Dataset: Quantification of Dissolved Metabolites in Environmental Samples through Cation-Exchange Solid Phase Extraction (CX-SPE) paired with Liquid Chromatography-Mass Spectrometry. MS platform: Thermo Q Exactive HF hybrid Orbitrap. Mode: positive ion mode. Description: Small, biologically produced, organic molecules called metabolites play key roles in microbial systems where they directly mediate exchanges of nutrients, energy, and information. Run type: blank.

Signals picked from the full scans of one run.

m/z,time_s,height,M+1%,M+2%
180.113,489,3.4e5,-,-
176.093,489,3.4e5,-,-
139.087,489,3.4e5,-,-
189.114,489,3.2e5,-,-
216.124,489,3.2e5,-,-
172.108,489,3.2e5,-,-
184.108,489,3.2e5,-,-
100.087,489,3.0e5,-,-
131.082,489,2.9e5,-,-
156.077,489,2.9e5,-,-
232.119,489,2.6e5,-,-
231.134,489,2.4e5,-,-
162.103,489,2.4e5,-,-
117.066,489,2.3e5,-,-
138.066,489,2.3e5,-,-
153.102,489,2.2e5,-,-
134.071,489,2.2e5,-,-
108.056,489,2.2e5,-,-
157.097,489,2.1e5,-,-
123.092,489,2.1e5,-,-
153.077,489,2.0e5,-,-
141.113,489,2.0e5,-,-
114.066,489,2.0e5,-,-
139.123,489,1.9e5,-,-
198.124,489,1.9e5,-,-
229.119,489,1.9e5,-,-
89.071,489,1.8e5,-,-
143.082,489,1.8e5,-,-
365.207,489,1.8e5,-,-
195.088,489,1.7e5,-,-
246.135,489,1.7e5,-,-
84.056,489,1.7e5,-,-
243.135,489,1.7e5,-,-
228.123,489,1.6e5,-,-
273.146,489,1.6e5,-,-
144.077,489,1.5e5,-,-
239.065,489,1.5e5,-,-
168.069,489,1.4e5,-,-
169.097,489,1.4e5,-,-
160.108,489,1.3e5,-,-
230.140,489,1.3e5,-,-
215.103,489,1.3e5,-,-
100.051,489,1.3e5,-,-
155.082,489,1.1e5,-,-
123.055,489,1.1e5,-,-
137.071,489,1.1e5,-,-
244.119,489,1.1e5,-,-
141.066,489,1.1e5,-,-
105.045,490,1.2e5,-,-
60.045,498,6.5e5,-,-
125.082,502,2.5e5,-,-
100.076,505,2.1e5,-,-
81.045,505,1.7e5,-,-
81.045,509,1.7e5,-,-
130.123,512,2.5e5,-,-
445.165,512,1.8e6,17,8
340.083,513,2.5e5,-,-
270.148,514,1.5e6,10,-
128.954,515,2.2e5,-,-
91.030,519,2.5e5,-,-
95.024,522,1.5e5,-,-
127.073,523,1.8e5,-,-
81.045,524,1.7e5,-,-
87.092,524,1.4e5,-,-
75.056,527,2.3e5,-,-
122.081,529,1.1e6,5,-
333.169,529,1.1e5,-,-
91.030,537,2.2e5,-,-
130.159,539,1.7e5,-,-
503.124,541,1.7e5,38,39
153.090,542,2.4e5,-,-
117.114,542,3.8e5,-,-
75.056,542,2.2e5,-,-
80.948,542,1.1e5,-,-
292.036,543,2.3e5,8,36
112.040,543,2.0e5,-,-
104.071,544,1.2e6,-,-
91.030,544,2.2e5,-,-
116.071,550,1.4e5,-,-
130.159,552,1.8e5,12,-
91.030,553,2.2e5,-,-
234.077,557,6.2e6,-,-
116.071,557,3.2e5,7,-
339.621,557,1.8e5,-,-
236.073,557,3.0e5,-,-
235.081,560,4.6e5,-,-
194.118,562,5.1e5,-,-
60.058,568,4.4e5,-,-
250.051,570,7.8e5,8,-
75.056,573,2.2e5,-,-
412.390,578,1.5e5,-,-
106.087,580,1.2e5,-,-
87.092,583,1.3e7,-,-
73.077,583,8.2e6,-,-
111.092,583,8.0e6,-,-
112.087,583,5.8e6,5,-
101.071,583,5.2e6,4,-
97.076,583,5.0e6,-,-
98.072,583,4.0e6,4,-
85.077,583,2.9e6,-,-
83.061,583,2.4e6,4,-
124.087,583,2.4e6,5,-
113.108,583,2.2e6,-,-
181.011,583,2.2e6,-,-
114.103,583,1.8e6,-,-
126.103,583,1.7e6,-,-
110.072,583,1.3e6,6,6
140.082,583,1.2e6,-,-
129.102,583,1.2e6,-,-
102.067,583,1.1e6,-,-
154.097,583,1.1e6,-,-
99.092,583,1.1e6,-,-
136.087,583,9.9e5,-,-
122.071,583,9.9e5,-,-
115.087,583,9.4e5,-,-
151.098,583,9.4e5,-,-
137.082,583,9.4e5,-,-
109.076,583,8.9e5,-,-
103.087,583,8.2e5,-,-
127.087,583,7.7e5,-,-
128.118,583,7.6e5,-,-
163.098,583,7.5e5,-,-
150.103,583,7.2e5,-,-
165.114,583,7.0e5,-,-
138.103,583,6.8e5,-,-
125.082,583,6.8e5,-,-
123.067,583,6.8e5,-,-
168.113,583,6.7e5,-,-
113.071,583,6.3e5,-,-
144.113,583,6.3e5,-,-
139.098,583,5.8e5,-,-
149.082,583,5.6e5,-,-
126.066,583,5.4e5,-,-
125.071,583,5.3e5,-,-
116.082,583,5.2e5,-,-
60.058,583,5.1e5,-,-
100.087,583,4.9e5,-,-
181.108,583,4.9e5,-,-
84.056,583,4.7e5,-,-
142.098,583,4.7e5,-,-
190.109,583,4.7e5,-,-
99.056,583,4.7e5,-,-
155.129,583,4.4e5,-,-
89.071,583,4.4e5,-,-
128.082,583,4.4e5,-,-
179.093,583,4.3e5,-,-
75.056,583,4.3e5,-,-
131.082,583,4.2e5,-,-
145.097,583,4.2e5,-,-
117.103,583,4.1e5,-,-
140.118,583,4.1e5,-,-
167.093,583,4.0e5,-,-
166.098,583,3.8e5,-,-
148.087,583,3.8e5,-,-
114.066,583,3.8e5,-,-
175.098,583,3.6e5,-,-
152.118,583,3.6e5,-,-
117.066,583,3.5e5,-,-
152.082,583,3.5e5,-,-
202.109,583,3.3e5,-,-
113.082,583,3.3e5,-,-
195.124,583,3.0e5,-,-
141.102,583,3.0e5,-,-
70.066,583,3.0e5,-,-
125.107,583,3.0e5,-,-
100.051,583,2.9e5,-,-
156.077,583,2.8e5,-,-
139.087,583,2.8e5,-,-
207.124,583,2.7e5,-,-
138.066,583,2.7e5,-,-
143.118,583,2.4e5,-,-
170.129,583,2.4e5,-,-
180.113,583,2.2e5,-,-
161.082,583,2.2e5,-,-
191.093,583,2.2e5,-,-
216.124,583,2.1e5,-,-
184.108,583,2.1e5,-,-
71.061,583,2.1e5,-,-
182.129,583,2.1e5,-,-
153.077,583,2.1e5,-,-
172.108,583,2.1e5,-,-
81.045,583,2.1e5,-,-
134.071,583,2.0e5,-,-
381.110,583,2.0e5,-,-
108.056,583,2.0e5,-,-
187.098,583,1.9e5,-,-
176.093,583,1.9e5,-,-
189.113,583,1.8e5,-,-
146.092,583,1.8e5,-,-
188.093,583,1.8e5,-,-
96.056,583,1.8e5,-,-
198.124,583,1.7e5,-,-
123.092,583,1.7e5,-,-
232.120,583,1.6e5,-,-
129.066,583,1.6e5,-,-
143.082,583,1.5e5,-,-
141.066,583,1.5e5,-,-
157.097,583,1.5e5,-,-
226.122,583,1.5e5,-,-
195.088,583,1.5e5,-,-
